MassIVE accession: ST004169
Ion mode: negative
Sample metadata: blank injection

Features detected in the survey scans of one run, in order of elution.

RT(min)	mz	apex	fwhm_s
1.82	125.0025	4.5e5	10
1.82	302.9835	4.2e5	8
1.82	301.0042	3.3e5	12
1.86	143.1062	8.2e6	12
1.86	185.1168	3.4e5	18
1.86	155.0697	2.4e5	30
1.89	225.0063	2.5e6	10
1.89	99.0437	4.5e5	12
1.89	149.9865	3.8e5	22
1.89	226.0054	3.3e5	8
1.89	242.1748	3.2e5	14
1.93	129.0905	5.4e6	8
1.93	208.0151	3.2e5	65
1.93	194.0187	3.0e5	67
1.96	115.0749	3.0e7	8
1.96	167.0185	1.4e6	8
1.96	159.0646	1.1e6	10
1.96	148.9509	4.7e5	8
1.96	137.0109	3.5e5	102
2.06	124.9927	3.8e5	9
2.09	149.9994	6.1e5	74
2.12	159.0297	3.9e5	29
2.15	151.0385	2.9e5	24
2.18	331.0207	2.7e5	133
2.22	91.0206	1.2e6	20
2.22	225.0153	5.9e5	236
2.25	247.5232	7.9e5	35
2.28	124.9939	3.5e5	40
2.32	166.0528	6.6e6	12
2.32	295.0207	2.4e5	16
2.32	181.0267	2.0e5	23
2.35	248.0251	2.0e5	96
2.39	164.6791	1.9e5	10
2.42	183.0116	1.2e6	21
2.45	149.9867	4.2e5	37
2.45	247.0097	3.7e5	110
2.48	137.0109	3.2e5	49
2.48	208.0154	3.0e5	57
2.48	136.0084	1.9e5	35
2.51	183.5037	3.4e5	11
